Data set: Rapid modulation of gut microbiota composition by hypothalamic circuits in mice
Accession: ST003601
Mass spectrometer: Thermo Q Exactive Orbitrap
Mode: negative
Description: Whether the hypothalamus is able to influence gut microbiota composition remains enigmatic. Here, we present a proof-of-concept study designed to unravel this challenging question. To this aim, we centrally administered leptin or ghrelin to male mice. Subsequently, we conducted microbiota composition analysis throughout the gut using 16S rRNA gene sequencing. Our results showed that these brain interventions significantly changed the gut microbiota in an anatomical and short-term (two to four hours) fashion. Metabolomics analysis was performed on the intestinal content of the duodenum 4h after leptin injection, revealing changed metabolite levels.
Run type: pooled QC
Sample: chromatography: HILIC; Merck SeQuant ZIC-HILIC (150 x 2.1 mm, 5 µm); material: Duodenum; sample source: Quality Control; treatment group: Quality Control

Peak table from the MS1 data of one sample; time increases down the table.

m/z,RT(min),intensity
91.0274,7.28,2.5e5
133.0113,7.28,2.0e5
133.0100,7.28,2.0e5
182.9810,7.28,1.8e5
418.0275,7.28,1.8e5
121.0308,7.28,9.4e4
118.9054,7.28,7.7e4
94.0054,7.28,5.8e4
164.0477,7.28,5.2e4
222.7653,7.34,4.0e5
428.0135,7.34,3.4e5
430.0112,7.34,3.3e5
214.0576,7.34,2.8e5
220.7674,7.34,2.1e5
592.3633,7.34,1.8e5
130.9312,7.34,1.6e5
258.9821,7.34,1.2e5
308.0772,7.34,1.2e5
121.0056,7.34,8.6e4
453.3050,7.34,8.1e4
90.9925,7.34,7.9e4
227.0234,7.34,6.1e4
133.0564,7.34,4.3e4
330.0692,7.39,8.8e5
303.0502,7.39,7.5e5
126.9236,7.39,7.0e5
124.9256,7.39,6.8e5
277.1556,7.39,3.9e5
249.0075,7.39,3.8e5
224.7633,7.39,3.6e5
254.9334,7.39,3.6e5
252.9354,7.39,3.3e5
782.3688,7.39,2.9e5
305.0470,7.39,2.9e5
425.2772,7.39,1.8e5
228.9722,7.39,1.1e5
165.0427,7.39,9.2e4
221.0016,7.39,9.2e4
177.0414,7.39,9.0e4
113.0006,7.39,8.0e4
204.9738,7.39,6.6e4
786.5319,7.45,7.1e5
302.0067,7.45,5.4e5
300.0090,7.45,5.0e5
152.9874,7.45,3.0e5
210.0448,7.45,2.4e5
139.0083,7.45,2.4e5
133.0103,7.45,1.9e5
133.0207,7.45,1.9e5
131.0725,7.45,8.7e4
137.0256,7.45,7.3e4
156.0031,7.45,7.1e4
178.9782,7.45,6.7e4
212.0419,7.45,6.3e4
122.0260,7.45,5.8e4
156.0062,7.45,5.5e4
168.9821,7.45,5.3e4
182.8112,7.45,5.0e4
144.0313,7.45,4.4e4
201.1251,7.45,4.0e4
176.0394,7.45,3.4e4
503.1778,7.50,8.1e5
68.9958,7.50,7.9e5
80.9656,7.50,5.8e5
178.8161,7.50,5.7e5
71.0139,7.50,4.6e5
256.0594,7.50,4.1e5
176.8183,7.50,3.8e5
130.0521,7.50,3.8e5
220.0831,7.50,3.2e5
160.0448,7.50,2.9e5
87.0093,7.50,2.6e5
103.0048,7.50,2.3e5
399.2754,7.50,2.2e5
116.0367,7.50,2.1e5
172.0989,7.50,2.1e5
83.0255,7.50,2.1e5
279.2328,7.50,1.5e5
222.0270,7.50,1.4e5
161.0103,7.50,1.2e5
187.0985,7.50,1.0e5
354.9213,7.50,8.8e4
193.0723,7.50,8.4e4
109.0420,7.50,7.7e4
193.0361,7.50,7.2e4
126.9063,7.50,7.0e4
173.0828,7.50,7.0e4
114.0209,7.50,5.6e4
136.0527,7.50,4.6e4
135.9721,7.55,6.4e5
277.0653,7.55,6.0e5
208.9863,7.55,4.1e5
73.0296,7.55,4.0e5
207.9947,7.55,3.8e5
169.0517,7.55,2.8e5
241.9802,7.55,2.4e5
172.0263,7.55,1.8e5
146.0470,7.55,1.6e5
360.1959,7.55,1.5e5
96.0099,7.55,1.4e5
646.3288,7.55,1.2e5
674.3243,7.55,1.2e5
190.0552,7.55,1.2e5
218.1039,7.55,1.1e5
160.0626,7.55,1.1e5
144.0678,7.55,9.6e4
434.0223,7.55,8.9e4
72.9932,7.55,8.2e4
254.0017,7.55,7.7e4
499.2535,7.55,7.6e4
126.0321,7.55,7.6e4
84.0096,7.55,7.5e4
144.9930,7.55,7.0e4
82.9465,7.55,5.9e4
96.9610,7.55,5.7e4
327.2332,7.55,5.2e4
115.0413,7.55,5.0e4
63.5051,7.55,4.4e4
128.9609,7.55,4.3e4
154.9997,7.61,8.7e5
225.0079,7.61,7.8e5
187.0387,7.61,5.2e5
205.0359,7.61,2.8e5
154.0157,7.61,2.4e5
413.2770,7.61,2.2e5
340.2245,7.61,1.8e5
145.0518,7.61,1.3e5
178.0519,7.61,1.2e5
202.1093,7.61,1.0e5
250.0027,7.61,9.7e4
185.0231,7.61,9.0e4
188.0572,7.61,8.2e4
100.0048,7.61,7.7e4
192.0676,7.61,7.6e4
232.9320,7.61,7.1e4
128.0189,7.61,7.0e4
174.0417,7.61,6.3e4
245.0070,7.61,6.3e4
159.0315,7.61,5.9e4
162.0242,7.61,5.0e4
325.2387,7.61,4.5e4
84.9436,7.61,4.4e4
227.1407,7.66,7.9e5
134.8663,7.66,7.5e5
595.2889,7.66,6.7e5
498.2888,7.66,6.6e5
261.1277,7.66,4.8e5
136.8644,7.66,3.8e5
150.9990,7.66,2.0e5
118.0061,7.66,9.0e4
255.0876,7.66,7.5e4
124.0164,7.66,6.6e4
140.0114,7.66,6.1e4
165.0315,7.66,5.6e4
166.0156,7.66,5.3e4
423.2744,7.66,4.7e4
204.1247,7.72,9.7e5
192.0346,7.72,3.9e5
159.0673,7.72,1.0e5
137.0368,7.72,7.6e4
155.8752,7.72,6.0e4
239.0775,7.77,3.6e5
127.0050,7.77,1.1e5
110.0261,7.77,4.2e4
690.3189,7.83,6.9e5
174.0178,7.83,6.7e5
367.0521,7.83,6.4e5
302.9680,7.83,5.9e5
132.9931,7.83,5.5e5
304.9649,7.83,3.9e5
311.0620,7.83,2.8e5
113.0258,7.83,2.7e5
90.9808,7.83,2.7e5
163.0259,7.83,2.1e5
338.9264,7.83,2.0e5
336.9290,7.83,1.9e5
276.0359,7.83,1.9e5
321.0465,7.83,1.7e5
569.0972,7.83,1.3e5
158.0833,7.83,1.3e5
597.3041,7.83,1.2e5
139.0049,7.83,1.1e5
150.0363,7.83,8.8e4
153.0318,7.83,7.8e4
279.0356,7.83,6.3e4
84.9914,7.83,5.7e4
282.0548,7.83,5.4e4
571.2894,7.88,9.0e5
283.0782,7.88,5.6e5
71.0139,7.88,5.4e5
184.9589,7.88,5.0e5
433.2461,7.88,4.5e5
220.0831,7.88,4.1e5
207.0517,7.88,3.5e5
152.9969,7.88,2.2e5
273.0200,7.88,1.7e5
102.0206,7.88,1.4e5
138.0209,7.88,9.9e4
134.0009,7.88,9.6e4
183.0053,7.88,9.3e4
400.2788,7.88,7.5e4
255.2320,7.88,5.5e4
140.0365,7.88,5.4e4
183.0556,7.88,5.2e4
194.0831,7.88,5.2e4
204.0307,7.94,9.7e5
231.9320,7.94,6.8e5
140.9873,7.94,2.4e5
399.2615,7.94,2.4e5
245.9843,7.94,1.9e5
197.0129,7.94,1.6e5
146.9398,7.94,1.2e5
187.9425,7.94,8.7e4
124.9563,7.94,7.9e4
132.0137,7.94,6.8e4
92.9755,7.94,5.1e4
63.9926,7.94,4.7e4
314.2084,7.99,9.1e5
242.0520,7.99,8.9e5
190.9293,7.99,3.0e5
256.0593,7.99,2.9e5
90.9818,7.99,2.6e5
182.9986,7.99,2.2e5
326.2087,7.99,1.9e5
510.3290,7.99,1.9e5
443.2876,7.99,1.3e5
128.9609,7.99,6.4e4
89.0280,7.99,5.7e4
88.0045,7.99,5.6e4
162.9836,7.99,5.2e4
177.0413,7.99,3.4e4
289.6170,8.04,2.6e5
431.2319,8.04,7.8e4
119.0248,8.04,5.9e4
112.0247,8.04,4.5e4
191.0105,8.04,3.4e4
82.9614,8.10,6.3e5
155.0110,8.10,4.1e5
125.9922,8.10,2.4e5
411.2615,8.10,2.3e5
150.0241,8.16,2.1e5
348.1930,8.16,1.4e5
824.5464,8.16,1.3e5
316.6324,8.16,6.2e4
385.2457,8.21,6.6e5
256.0938,8.21,1.7e5
90.9899,8.21,4.7e4
397.2457,8.27,9.6e5
358.1985,8.27,3.8e5
161.0466,8.27,2.9e5
441.2717,8.27,2.8e5
143.0361,8.27,2.2e5
514.3234,8.27,1.7e5
524.2986,8.27,1.7e5
378.2037,8.27,1.1e5
346.1985,8.27,1.1e5
470.2983,8.27,7.8e4
344.2193,8.32,6.3e5
332.1648,8.32,3.0e5
629.3537,8.32,1.4e5
526.3237,8.32,1.3e5
429.2180,8.32,1.0e5
475.2562,8.32,9.6e4
249.1172,8.32,4.5e4
213.1250,8.38,5.1e5
91.0269,8.38,1.7e5
184.0753,8.43,5.3e5
492.3135,8.43,3.6e5
334.1772,8.43,3.4e5
144.1041,8.43,2.7e5
238.1299,8.43,1.8e5
186.0724,8.43,1.6e5
455.2482,8.43,1.5e5
211.0939,8.43,1.5e5
279.0839,8.43,6.1e4
114.0321,8.49,4.6e5
248.1143,8.49,4.5e5
188.0936,8.49,3.3e5
440.2516,8.49,3.2e5
778.5644,8.49,1.8e5
571.3463,8.49,1.1e5
140.0113,8.49,9.3e4
324.1930,8.49,8.7e4
833.6079,8.49,7.9e4
92.0106,8.49,7.6e4
677.3432,8.49,5.7e4
145.0630,8.49,3.9e4
383.2302,8.54,8.9e5
415.2199,8.54,8.4e5
261.1242,8.54,8.4e5
266.0879,8.54,7.8e5
344.1829,8.54,7.7e5
209.0673,8.54,7.3e5
527.3189,8.54,7.2e5
407.2066,8.54,6.7e5
412.2201,8.54,6.7e5
146.0293,8.54,6.4e5
415.2563,8.54,6.3e5
237.0256,8.54,5.7e5
592.2254,8.54,5.6e5
429.2355,8.54,5.6e5
498.2914,8.54,5.1e5
129.0207,8.54,5.1e5
268.0825,8.54,5.0e5
298.1773,8.54,4.7e5
486.2932,8.54,4.4e5
119.0362,8.54,4.1e5
99.0096,8.54,4.0e5
137.1057,8.54,3.8e5
362.1755,8.54,3.7e5
142.9997,8.54,3.5e5
149.0465,8.54,3.2e5
405.2147,8.54,3.1e5
456.2828,8.54,3.1e5
220.0830,8.54,2.9e5
475.2198,8.54,2.6e5
90.9808,8.54,2.6e5
461.2405,8.54,2.4e5
500.3088,8.54,2.1e5
276.0176,8.54,2.1e5
101.0255,8.54,2.0e5
111.0101,8.54,1.7e5
403.2021,8.54,1.5e5
484.3136,8.54,1.3e5
330.1497,8.54,1.2e5
176.0939,8.54,1.1e5
406.1977,8.54,1.1e5
138.0209,8.54,1.0e5
433.2122,8.54,9.3e4
544.2789,8.54,9.3e4
120.0137,8.54,8.1e4
488.2531,8.54,6.1e4
194.0302,8.54,5.9e4
139.0049,8.54,5.3e4
114.9911,8.54,3.9e4
322.1541,8.59,9.5e5
289.0692,8.59,7.7e5
227.1407,8.59,6.0e5
242.0521,8.59,5.8e5
400.1648,8.59,5.1e5
68.9957,8.59,4.9e5
82.9546,8.59,4.5e5
140.9874,8.59,4.4e5
211.0290,8.59,3.7e5
145.0154,8.59,3.7e5
71.0139,8.59,3.6e5
451.2330,8.59,3.2e5
324.1511,8.59,3.2e5
191.0206,8.59,2.5e5
152.9875,8.59,2.5e5
512.2685,8.59,2.4e5
112.0530,8.59,2.3e5
147.0309,8.59,2.3e5
557.3305,8.59,1.7e5
528.2379,8.59,1.4e5
447.2274,8.59,1.3e5
236.0053,8.59,1.2e5
124.9927,8.59,1.2e5
376.1547,8.59,1.2e5
182.0134,8.59,1.2e5
453.2300,8.59,1.1e5
130.9313,8.59,1.0e5
229.9376,8.59,8.3e4
91.0156,8.59,7.6e4
171.0673,8.59,7.6e4
138.0321,8.59,7.4e4
113.0006,8.59,6.9e4
159.0674,8.59,6.1e4
90.9861,8.59,5.9e4
121.0056,8.59,5.4e4
518.2643,8.59,5.3e4
541.3345,8.59,4.8e4
126.0210,8.59,4.6e4
165.0315,8.59,4.5e4
158.0581,8.59,4.4e4
86.0001,8.64,4.1e5
132.9931,8.64,3.6e5
482.2982,8.64,3.0e5
372.2145,8.64,2.5e5
442.2672,8.64,2.5e5
135.9722,8.64,2.4e5
190.9294,8.64,2.2e5
166.9948,8.64,1.9e5
66.0097,8.64,1.4e5
320.1619,8.64,1.3e5
187.9426,8.64,1.3e5
522.2692,8.64,9.8e4
502.2674,8.64,9.5e4
96.0099,8.64,6.7e4
127.0162,8.64,6.3e4
172.0264,8.64,5.1e4
114.0208,8.64,3.7e4
327.2332,8.64,3.5e4
468.2827,8.70,9.1e5
237.1015,8.70,7.2e5
224.0240,8.70,6.3e5
464.2367,8.70,5.5e5
296.6173,8.70,5.4e5
293.1505,8.70,3.7e5
91.0276,8.70,3.2e5
